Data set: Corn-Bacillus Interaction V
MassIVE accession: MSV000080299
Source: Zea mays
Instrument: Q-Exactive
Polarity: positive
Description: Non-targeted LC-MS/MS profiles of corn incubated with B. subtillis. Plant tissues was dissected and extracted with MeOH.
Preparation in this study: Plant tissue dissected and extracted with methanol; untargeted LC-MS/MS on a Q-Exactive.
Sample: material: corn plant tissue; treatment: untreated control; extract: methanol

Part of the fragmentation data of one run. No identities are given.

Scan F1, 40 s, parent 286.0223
264.0108 104
263.0073 999
244.9969 712
237.0283 99
219.0178 405
205.0020 112
201.0072 225
186.9914 222
182.9966 90
175.0278 88
173.0123 269
164.0343 169
158.9967 96
155.0016 155

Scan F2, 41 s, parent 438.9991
283.9937 134
282.9923 609
268.9774 188
265.9841 151
264.9820 802
250.9666 211
239.0032 196
224.9893 129
220.9927 203
211.0082 166
196.9924 232
144.9975 999
130.9819 426
116.9663 151

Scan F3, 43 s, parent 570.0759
408.0284 184
400.0628 198
382.0443 478
322.0286 408
298.0229 605
280.0121 999
274.0267 195
263.0111 220
256.0129 628
245.0002 193
238.0056 251
237.0315 187
219.0181 394
201.0098 235

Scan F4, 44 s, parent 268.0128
263.0073 999
244.9969 801
219.0178 643
206.1113 178
205.1054 727
205.0021 208
204.1021 751
201.0068 422
186.9916 423
173.0122 650
155.0016 326
148.0474 410
147.0440 626
130.9818 528

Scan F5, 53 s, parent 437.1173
437.1166 999
406.0944 192
405.0906 828
348.9933 31
330.9818 43
292.0342 22
280.9967 25
252.9704 45
225.1107 27
213.1260 103
166.0524 116
149.0613 30
149.0253 144
123.9984 21

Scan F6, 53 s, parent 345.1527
345.1524 999
242.0478 108
210.0221 74
203.0555 41
198.0251 26
196.0427 95
183.1016 20
182.0475 24
170.0269 118
166.0500 109
165.0377 67
164.0343 173
138.0549 54
136.0409 37

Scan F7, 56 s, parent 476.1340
363.0730 79
297.0548 151
266.0670 110
249.0535 999
242.0519 253
210.0254 280
199.0744 286
196.0451 100
186.0243 84
170.0292 206
166.0520 106
140.0696 195
130.0517 244
129.0667 106

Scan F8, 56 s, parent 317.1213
317.1202 999
267.8858 73
199.1423 47
187.0735 68
185.0444 71
167.0473 55
159.0774 57
155.0683 311
143.1192 148
139.0408 238
132.1031 92
121.0660 57
116.0723 52
86.0974 209

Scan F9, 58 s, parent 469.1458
327.0678 40
304.0856 39
259.0642 39
258.0759 97
238.0750 58
230.0849 36
208.0638 44
203.0737 47
196.0635 71
166.0499 162
152.0728 55
141.0735 37
140.0682 999
138.0550 227

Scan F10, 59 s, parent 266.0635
266.0629 379
261.0320 43
244.8878 51
243.0201 44
237.9106 99
220.9097 108
205.1078 144
204.1020 999
192.9123 46
166.0520 155
147.0441 546
136.0768 52
98.9759 43
84.9605 107

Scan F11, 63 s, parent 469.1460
346.0995 22
290.1018 28
276.0906 21
259.0635 21
258.0760 52
208.0642 24
203.0703 44
196.0635 26
166.0525 112
152.0726 30
141.0737 31
140.0683 999
138.0550 165
110.0613 26

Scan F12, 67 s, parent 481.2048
481.2031 296
320.1540 168
319.1512 999
303.1321 53
302.1241 282
278.1327 98
277.1292 537
277.1014 29
259.1232 64
258.0778 22
196.0629 63
166.0515 18
140.0697 19
138.0558 42

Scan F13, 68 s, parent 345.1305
345.1303 999
327.1244 29
303.1319 14
302.1246 125
284.1189 34
279.0795 28
259.1187 75
237.0313 15
219.0208 32
185.0806 27
145.0508 16
132.0446 78
102.0924 42
85.0293 41

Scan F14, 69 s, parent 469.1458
314.0670 75
290.1066 194
276.0891 81
258.0759 384
230.0850 168
208.0639 207
203.0728 193
175.0768 68
166.0498 649
152.0717 88
140.0682 482
139.0596 71
138.0550 999
110.0610 208

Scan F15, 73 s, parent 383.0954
339.0916 43
338.0925 197
324.0955 199
323.0877 957
221.0425 662
205.1071 46
204.1018 396
186.0474 53
185.0422 999
161.1345 56
147.1190 45
139.0406 48
138.0568 180
123.1173 44

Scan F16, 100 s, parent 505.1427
505.1402 481
487.1374 70
456.1150 77
455.1050 444
418.1312 248
417.1267 999
385.1039 277
340.0795 248
329.1152 80
298.0718 81
248.0549 100
192.0645 71
160.0370 512
140.0697 141

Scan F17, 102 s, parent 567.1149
497.1147 68
465.0894 295
447.0764 89
359.0576 446
342.0525 98
341.0508 270
334.0631 91
316.0537 258
296.0089 86
240.0181 638
224.0584 108
223.0146 56
222.0076 999
84.9606 329

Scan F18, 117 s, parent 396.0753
379.0880 47
232.0511 39
231.0476 423
216.0267 26
203.0525 182
188.0318 19
186.0457 80
185.0421 999
169.0470 34
161.0448 33
157.0471 19
141.0522 20
113.0209 18
97.0259 19

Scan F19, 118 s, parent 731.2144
212.0553 67
197.0639 25
196.0604 254
195.0482 23
194.0448 205
179.0533 104
178.0499 999
167.0536 15
166.0499 170
150.0550 102

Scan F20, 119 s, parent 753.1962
396.0901 50
382.0995 20
381.0987 192
380.0954 999
380.0498 42
380.0282 29
231.0475 37
218.0426 81
203.0556 12
194.0446 21
185.0421 103
167.0553 11
166.0503 17

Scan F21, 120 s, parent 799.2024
495.0825 32
428.1068 38
427.1040 198
426.1008 999
409.0978 34
396.0901 140
246.0370 32
232.0510 45
231.0476 498
218.0427 33
203.0526 180
191.0553 143
186.0455 69
185.0421 850

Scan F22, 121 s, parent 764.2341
447.3470 26
294.0276 16
213.0588 70
212.0553 651
195.0483 103
194.0448 999
167.0534 76
166.0499 854
138.0549 41
123.0440 27
122.0600 18
110.0600 28
95.0491 18
85.0285 38

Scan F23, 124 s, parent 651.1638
427.1046 226
426.1010 999
426.0482 40
338.0926 85
337.0894 444
291.9942 42
231.0478 445
218.0460 42
209.9883 48
203.0527 171
191.0554 161
186.0455 62
185.0422 851
169.0496 41

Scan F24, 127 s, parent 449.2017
449.1996 234
288.1496 164
287.1462 999
215.1256 132
209.0810 82
205.0860 56
179.0704 39
177.0547 37
167.0703 38
166.0500 112
151.0755 47
149.0599 33
138.0551 44
119.0493 43

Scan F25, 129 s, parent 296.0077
296.0075 264
277.9971 106
274.0303 120
258.0284 44
256.0197 457
246.0355 54
240.0180 54
201.0376 43
200.0300 231
135.0443 51
121.0285 46
120.9810 80
102.9704 203
84.9599 999

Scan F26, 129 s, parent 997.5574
505.2813 80
495.2868 26
494.2844 318
493.2812 999
464.2548 52
450.2386 39
419.1981 26
265.0858 162
251.0703 54
229.2026 49
214.1919 30
155.1201 83
119.0493 28
98.0965 46

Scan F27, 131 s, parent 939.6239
588.1418 55
515.2670 157
493.2916 321
449.1992 765
287.1469 999
253.2751 51
233.7581 52
175.9425 47
89.0854 54

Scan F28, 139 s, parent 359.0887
342.0814 39
341.0770 194
314.0847 174
313.0814 859
285.0866 53
257.0923 150
197.1153 36
197.0786 46
180.1105 50
179.1068 199
162.0997 308
161.0963 999
133.0650 45
85.0287 45

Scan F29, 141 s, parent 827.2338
440.1167 269
410.1031 321
409.0984 999
379.0878 384
246.0373 292
231.0477 314
186.0499 143
185.0422 348
169.0473 274
157.0474 173
128.0445 137
113.0210 164
96.0183 147
95.0105 144

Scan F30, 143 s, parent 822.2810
257.0851 34
256.0817 246
238.0711 30
226.0712 75
225.0622 107
224.0557 377
197.0640 115
196.0606 999
194.0450 100
181.0370 127
167.0537 35
166.0501 335
153.0547 70
137.0475 34

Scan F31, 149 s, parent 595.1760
536.1600 126
535.1556 322
347.1291 70
288.1060 203
287.1021 999
259.1112 65
257.0921 32
256.0840 174
255.0780 50
209.0839 70
151.0393 148
127.0404 80
121.0299 78
85.0293 33

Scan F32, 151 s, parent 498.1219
498.1189 968
421.0405 53
410.1119 59
337.1678 49
336.0752 169
318.0630 53
248.0527 999
181.0514 92
171.0672 90
166.0514 87
149.0245 54
140.0697 49
127.0399 49
109.0296 63

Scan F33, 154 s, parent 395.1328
395.1336 69
248.0349 54
235.0986 75
233.1189 56
233.0821 58
231.0515 66
194.0477 66
185.0449 142
166.0502 185
148.0839 166
147.0805 999
127.0406 131
109.0297 72
85.0293 73

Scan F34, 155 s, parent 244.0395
221.0265 18
217.0231 17
216.0217 161
199.0106 103
198.0075 999
197.0151 55
181.0020 18
179.9971 248
166.0520 48
149.0978 19
123.0814 17
121.1023 28
86.0966 90
86.0928 18

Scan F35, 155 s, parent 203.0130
198.0078 45
190.0521 23
162.0099 25
159.0366 73
150.0314 999
147.0462 24
143.9983 17
141.0260 500
139.9824 104
132.0223 30
127.0286 130
118.0232 35
84.9606 33

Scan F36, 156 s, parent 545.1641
545.1639 999
517.2119 19
386.0351 21
335.0813 90
317.7410 20
306.9066 23
295.2125 17
233.0786 54
232.0708 201
204.1035 55
177.0571 21
140.0697 71
109.0296 18
86.0970 18

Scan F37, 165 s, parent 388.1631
343.0981 32
295.0458 22
225.1492 30
177.1145 31
177.0559 25
166.0501 229
165.0575 23
133.0870 40
127.0401 33
106.0745 102
105.0700 999
89.0606 93
86.0974 27
85.0292 30

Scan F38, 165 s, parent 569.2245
569.2209 999
432.2029 15
431.1994 55
287.1461 226
215.1292 76
194.0458 16
167.0548 18
166.0520 67
161.0611 21
151.0410 20
140.0695 17
138.0562 16
121.0299 16
109.0294 15

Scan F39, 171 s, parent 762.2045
529.0974 41
423.7966 27
422.0783 56
421.0705 513
405.0659 37
404.0635 244
403.0597 999
396.9698 26
385.0542 55
357.0603 102
315.2712 23
142.9620 26

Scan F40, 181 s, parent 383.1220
383.1202 766
352.0989 222
351.0960 999
349.1729 29
319.0689 271
170.0627 54
161.1344 36
135.1176 44
120.0395 27
117.0560 155
109.1030 33
95.0865 30

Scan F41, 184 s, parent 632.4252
447.3564 65
425.3119 351
331.2875 51
280.1853 48
251.1885 168
248.7559 43
233.1785 316
175.1333 496
155.1091 45
140.0694 99
117.0911 999
100.9369 43
99.0923 47

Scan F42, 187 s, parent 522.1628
297.1010 68
279.0864 128
194.0469 28
167.0556 31
166.0501 408
153.0547 189
136.0477 106
135.0442 999
127.0401 30
123.0454 59
109.0297 56
97.0295 84
89.0604 31
85.0293 57

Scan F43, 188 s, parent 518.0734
518.0728 73
367.0405 203
366.0373 999
365.9934 44
304.0412 36
295.0371 50
277.0289 31
212.9855 14
199.9880 15
198.9816 38
184.9995 75
173.9835 61
172.0053 23
147.0442 131

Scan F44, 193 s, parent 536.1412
447.3541 49
194.0451 127
169.0501 92
167.0536 98
166.0500 999
151.0391 709
149.0254 147
138.0565 51
127.0402 45
125.0612 45
123.0451 37
109.0297 52
95.0501 60
81.0344 52

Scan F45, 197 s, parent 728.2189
277.0749 179
210.0418 43
207.0649 136
191.0731 103
182.0463 41
178.0512 58
166.0522 105
155.0540 40
154.0499 842
148.0493 119
147.0441 999
145.0661 42
136.0394 142
119.0504 97

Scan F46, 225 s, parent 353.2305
353.2302 999
322.0840 38
321.0758 57
308.9050 45
266.9157 10
231.1446 14
230.1404 106
211.0778 13
202.1097 11
148.0879 28
147.0441 286
119.0504 9
90.9771 13
81.0705 15

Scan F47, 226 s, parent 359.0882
224.9426 21
221.0585 39
206.9310 40
194.0446 137
188.9226 12
167.0535 129
166.0500 999
147.0454 17
138.0564 24
123.1177 15
123.0446 15
122.0614 16
110.0611 23
95.0499 14

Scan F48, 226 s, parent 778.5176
473.2047 29
447.3554 90
291.2202 45
233.1748 172
184.0738 227
175.1330 401
147.0460 108
146.9823 47
118.0957 92
117.0911 999
115.0768 149
101.0969 25
86.0973 81
85.0295 24

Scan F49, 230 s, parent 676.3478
601.3197 64
530.2982 366
529.2941 999
472.7980 57
426.2739 111
277.2196 85
272.1227 230
235.1204 80
170.1022 243
147.0672 61
133.0874 74
103.0401 647
89.0604 68
87.0450 65

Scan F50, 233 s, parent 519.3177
519.3153 999
449.3063 24
448.2971 257
447.2932 769
384.1016 21
376.8057 21
289.1662 22
233.0834 23
201.8182 19
147.0459 28
133.0875 25
108.0899 18
98.9850 18
89.0606 20

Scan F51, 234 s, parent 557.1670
303.0889 27
285.0770 20
178.0581 113
177.0548 999
170.0546 11
169.0497 145
146.0335 17
145.0304 224
131.0720 13
117.0344 29
109.0294 15

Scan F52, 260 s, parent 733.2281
379.1161 100
378.1078 485
305.0836 68
294.0897 65
216.0748 76
215.0679 999
193.0867 59
185.0592 71
184.0753 185
184.0508 146
177.0569 208
161.0612 86
134.9830 67
89.0605 205

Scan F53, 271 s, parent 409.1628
409.1626 999
337.2095 16
319.1987 16
289.1090 8
147.0452 7
95.0868 5
86.0973 9
80.9486 7

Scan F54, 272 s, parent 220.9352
206.0330 23
180.0669 72
178.1227 357
176.1447 26
163.0776 136
163.0389 287
135.0457 110
134.0133 29
119.0866 28
119.0494 370
116.0025 26
111.9688 29
91.0551 109
90.9767 999

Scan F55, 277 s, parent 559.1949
395.1471 203
288.9261 46
266.0505 35
215.0702 62
194.0921 63
193.0894 711
191.0705 220
162.0657 148
161.0624 999
133.0669 272
131.0506 36
107.0505 150
105.0714 156
89.0605 112

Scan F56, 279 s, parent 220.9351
180.0662 41
178.1225 400
175.1499 51
163.0756 183
163.0390 293
157.9753 58
149.0609 30
135.0456 135
133.0658 28
119.0493 450
116.0026 46
111.9693 44
91.0549 113
90.9767 999

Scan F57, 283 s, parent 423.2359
423.2355 999
288.9254 71
220.9346 312
217.2211 35
138.9726 32
93.0705 44
90.9768 433
75.9500 30

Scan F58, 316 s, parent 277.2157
235.1693 999
151.1118 610
147.1169 259
133.1013 394
109.1013 320
107.0855 497
105.0700 341
95.0856 420
95.0492 481
93.0699 714
91.0543 263
81.0701 633
81.0337 462
79.0544 391

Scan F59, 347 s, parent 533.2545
533.2545 999
517.2502 39
516.2468 293
515.2440 676
514.2371 32
505.2607 40
501.2236 52
500.2203 100
487.2560 39
486.2018 33
471.2627 25
213.0759 69
177.0548 36
143.0161 48

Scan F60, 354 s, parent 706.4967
664.4573 109
663.4537 307
608.3947 159
607.3912 467
577.5144 62
576.5073 76
552.3317 148
551.3283 474
496.2690 277
495.2659 999
440.2067 139
439.2032 540
383.1409 310
327.0777 117

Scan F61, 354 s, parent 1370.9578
709.5047 46
708.5121 87
665.4603 73
664.4573 507
663.4540 999
608.3948 284
607.3912 644
552.3316 228
551.3285 573
496.2691 313
495.2659 929
440.2069 121
439.2032 392
383.1405 128

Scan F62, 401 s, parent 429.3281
429.3298 999
219.1409 35
205.1249 38
191.1095 47
177.0926 77
169.0277 41
167.0727 176
166.0963 46
165.0913 800
163.1137 124
149.0978 41
113.0005 37
97.1019 34
81.0708 30

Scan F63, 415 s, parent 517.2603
517.2601 999
503.2481 10
502.2449 18
490.2780 6
489.2341 49
488.2200 106
487.2206 7
461.2790 19
